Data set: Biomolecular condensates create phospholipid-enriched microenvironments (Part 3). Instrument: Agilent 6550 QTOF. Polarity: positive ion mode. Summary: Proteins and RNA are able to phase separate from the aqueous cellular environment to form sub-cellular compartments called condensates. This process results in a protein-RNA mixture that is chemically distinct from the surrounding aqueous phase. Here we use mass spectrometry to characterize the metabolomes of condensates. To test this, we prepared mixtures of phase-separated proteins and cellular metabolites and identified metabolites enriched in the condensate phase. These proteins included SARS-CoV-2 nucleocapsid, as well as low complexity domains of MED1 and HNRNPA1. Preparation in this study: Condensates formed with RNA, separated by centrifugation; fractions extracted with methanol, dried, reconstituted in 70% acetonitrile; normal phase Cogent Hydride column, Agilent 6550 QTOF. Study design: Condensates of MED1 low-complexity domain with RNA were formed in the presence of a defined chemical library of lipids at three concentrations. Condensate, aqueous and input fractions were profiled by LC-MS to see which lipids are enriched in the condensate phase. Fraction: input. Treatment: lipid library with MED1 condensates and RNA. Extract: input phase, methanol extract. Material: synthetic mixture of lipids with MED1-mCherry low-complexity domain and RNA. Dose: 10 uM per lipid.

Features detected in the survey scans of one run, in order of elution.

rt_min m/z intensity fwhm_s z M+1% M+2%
24.71 427.279 1.2e4 95 - - -
24.83 267.122 1.8e4 291 - - -
24.83 107.047 1.3e4 82 - - -
24.83 241.216 1.1e4 8 - - -
24.89 163.037 1.5e4 84 - - -
24.89 240.959 8.8e3 31 - - -
24.93 323.184 1.3e4 78 - - -
24.93 367.171 1.1e4 54 - - -
24.94 179.069 8.2e3 54 - - -
24.98 267.193 9.0e3 57 - - -
24.99 352.154 1.2e4 59 - - -
25.01 209.116 4.0e4 420 - - -
25.01 317.082 2.0e4 69 - - -
25.03 219.171 1.1e4 39 - - -
25.03 259.198 9.7e3 24 - - -
25.03 193.119 6.9e3 18 - - -
25.04 149.022 3.4e4 411 - - -
25.04 235.129 1.5e4 10 - - -
25.06 239.125 1.0e4 20 - - -
25.09 191.104 9.0e3 27 - - -
25.09 317.171 7.1e3 21 - - -
25.12 296.217 2.1e4 203 - - -
25.14 238.115 2.9e4 380 - - -
25.16 328.109 6.8e3 27 - - -
25.16 253.176 6.5e3 47 - - -
25.18 165.052 2.5e4 34 - - -
25.18 209.152 2.2e4 262 - - -
25.18 141.089 1.5e4 59 - - -
25.18 268.226 7.6e3 44 - - -
25.18 291.227 7.2e3 13 - - -
25.18 275.235 6.9e3 15 - - -
25.19 255.121 1.7e4 66 - - -
25.19 215.125 1.5e4 61 - - -
25.19 282.277 1.1e4 64 - - -
25.19 289.247 8.4e3 20 - - -
25.19 249.145 6.4e3 40 - - -
25.21 313.142 7.3e3 13 - - -
25.21 267.229 6.6e3 41 - - -
25.21 297.228 5.5e3 10 - - -
25.23 238.142 4.1e4 166 - - -
25.23 224.207 3.1e4 218 - - -
25.23 238.115 2.7e4 37 - - -
25.23 267.158 1.6e4 8 - - -
25.23 327.207 1.6e4 51 - - -
25.23 214.088 1.0e4 65 - - -
25.23 127.074 9.4e3 50 - - -
25.23 223.123 8.7e3 39 - - -
25.23 345.114 6.7e3 24 - - -
25.23 167.105 5.9e3 40 - - -
25.23 253.245 5.6e3 8 - - -
25.23 261.181 5.3e3 30 - - -
25.23 303.266 5.3e3 36 - - -
25.23 179.105 5.2e3 35 - - -
25.24 269.138 2.1e4 399 - - -
25.24 137.058 1.4e4 91 - - -
25.24 109.099 7.1e3 44 - - -
25.24 261.219 6.7e3 18 - - -
25.24 264.242 4.9e3 7 - - -
25.24 355.223 4.6e3 12 - - -
25.26 342.225 1.3e4 50 - - -
25.26 181.048 1.1e4 62 - - -
25.26 258.174 6.9e3 14 - - -
25.26 400.252 5.0e3 37 - - -
25.27 291.264 1.2e4 53 - - -
25.27 279.228 6.6e3 43 - - -
25.27 213.112 6.5e3 11 - - -
25.27 339.224 5.9e3 7 - - -
25.27 239.231 5.4e3 36 - - -
25.29 252.239 3.9e4 185 - - -
25.29 291.194 3.0e4 205 1 24 -
25.29 341.197 1.2e4 68 - - -
25.29 183.100 8.5e3 53 - - -
25.29 239.197 7.1e3 42 - - -
25.29 247.164 6.5e3 14 - - -
25.29 339.219 5.8e3 10 - - -
25.31 239.161 2.4e4 41 - - -
25.31 165.054 2.4e4 40 - - -
25.31 149.058 1.8e4 35 - - -
25.31 187.095 1.3e4 63 - - -
25.31 358.221 7.3e3 46 - - -
25.31 247.203 7.1e3 40 - - -
25.31 213.110 6.7e3 42 - - -
25.31 254.143 6.1e3 8 - - -
25.31 332.101 6.0e3 19 - - -
25.31 327.075 4.0e3 8 - - -
25.32 263.234 2.4e4 82 - - -
25.32 313.197 1.2e4 16 - - -
25.32 287.233 9.5e3 54 - - -
25.32 219.101 7.5e3 23 - - -
25.32 253.214 7.0e3 48 - - -
25.32 81.029 4.8e3 28 - - -
25.32 297.277 4.7e3 31 - - -
25.32 270.173 4.5e3 22 - - -
25.32 97.064 4.4e3 29 - - -
25.34 162.098 1.9e4 165 - - -
25.34 259.199 1.4e4 33 - - -
25.34 239.126 1.1e4 13 - - -
25.34 175.110 9.7e3 59 - - -
25.34 104.990 9.5e3 25 - - -
25.34 64.013 8.2e3 36 - - -
25.34 313.144 6.5e3 31 - - -
25.34 210.119 6.0e3 42 - - -
25.34 301.173 5.2e3 39 - - -
25.34 342.196 4.6e3 9 - - -
25.34 260.150 4.1e3 27 - - -
25.34 314.197 3.4e3 26 - - -
25.36 348.185 9.5e3 34 - - -
25.36 281.173 7.4e3 46 - - -
25.36 240.159 5.1e3 8 - - -
25.36 367.990 4.7e3 25 - - -
25.36 305.266 4.2e3 13 - - -
25.37 253.142 3.1e4 231 1 20 -
25.37 249.183 2.0e4 203 - - -
25.37 205.084 1.4e4 68 - - -
25.37 245.187 1.1e4 33 - - -
25.37 301.140 9.1e3 31 - - -
25.37 280.161 9.0e3 41 - - -
25.37 316.160 7.9e3 32 - - -
25.37 265.212 7.3e3 26 - - -
25.37 291.157 6.2e3 19 - - -
25.37 297.222 5.8e3 28 - - -
25.37 273.181 5.7e3 36 - - -
25.37 163.110 5.1e3 14 - - -
25.37 292.274 4.8e3 13 - - -
25.37 177.054 4.1e3 30 - - -
25.37 190.106 4.0e3 29 - - -
25.37 199.131 3.5e3 20 - - -
25.39 334.169 1.1e4 34 - - -
25.39 317.169 7.2e3 13 - - -
25.39 275.162 6.5e3 35 - - -
25.39 354.239 6.2e3 13 - - -
25.39 236.094 6.0e3 28 - - -
25.39 109.063 5.6e3 31 - - -
25.39 243.165 5.2e3 25 - - -
25.39 181.084 4.6e3 32 - - -
25.39 272.256 4.4e3 28 - - -
25.39 243.194 4.1e3 29 - - -
25.39 167.066 3.8e3 7 - - -
25.39 244.187 3.3e3 7 - - -
25.41 265.251 1.9e4 107 - - -
25.41 209.078 1.8e4 51 - - -
25.41 249.219 1.7e4 105 - - -
25.41 328.211 1.6e4 113 - - -
25.41 267.157 1.6e4 111 1 25 -
25.41 241.214 1.2e4 65 - - -
25.41 291.228 7.4e3 29 - - -
25.41 228.230 7.1e3 27 - - -
25.41 257.073 5.5e3 27 - - -
25.41 217.119 5.0e3 30 - - -
25.41 278.260 4.6e3 33 - - -
25.41 275.197 4.2e3 23 - - -
25.41 135.045 3.3e3 18 - - -
25.42 238.223 2.4e4 203 - - -
25.42 331.186 1.6e4 46 1 24 -
25.42 227.158 1.3e4 73 - - -
25.42 213.147 1.3e4 71 - - -
25.42 269.245 1.2e4 63 - - -
25.42 285.169 1.2e4 71 - - -
25.42 313.193 1.2e4 52 - - -
25.42 255.157 1.1e4 66 - - -
25.42 261.240 9.0e3 50 - - -
25.42 247.225 8.6e3 41 - - -
25.42 181.121 8.2e3 51 - - -
25.42 340.212 7.6e3 50 - - -
25.42 268.223 6.7e3 7 - - -
25.42 275.235 6.4e3 24 - - -
25.42 264.239 5.5e3 13 - - -
25.42 57.068 4.1e3 27 - - -
25.42 179.139 4.1e3 8 - - -
25.42 373.058 3.8e3 18 - - -
25.42 286.234 3.2e3 7 - - -
25.42 345.201 3.2e3 10 - - -
25.42 153.054 2.8e3 19 - - -
25.44 279.158 4.5e4 243 - - -
25.44 169.084 4.3e4 192 - - -
25.44 239.158 2.3e4 6 - - -
25.44 351.076 1.9e4 30 - - -
25.44 204.111 1.9e4 75 - - -
25.44 273.218 1.8e4 59 1 22 -
25.44 155.068 1.8e4 143 - - -
25.44 215.127 1.5e4 40 - - -
25.44 155.030 9.2e3 31 - - -
25.44 279.266 9.1e3 56 - - -
25.44 269.208 6.8e3 39 - - -
25.44 211.168 5.8e3 29 - - -
25.44 309.279 5.5e3 8 - - -
25.44 253.243 5.4e3 20 - - -
25.44 211.130 5.4e3 39 - - -
25.44 205.119 4.1e3 27 - - -
25.44 299.230 4.1e3 18 - - -
25.44 256.158 3.8e3 14 - - -
25.44 270.139 3.6e3 8 - - -
25.44 285.133 3.2e3 8 - - -
25.44 306.264 3.1e3 15 - - -
25.44 125.094 2.8e3 8 - - -
25.44 168.137 2.5e3 15 - - -
25.46 255.230 1.3e4 64 - - -
25.46 275.255 6.5e3 24 - - -
25.46 197.115 4.0e3 13 - - -
25.46 256.261 3.9e3 18 - - -
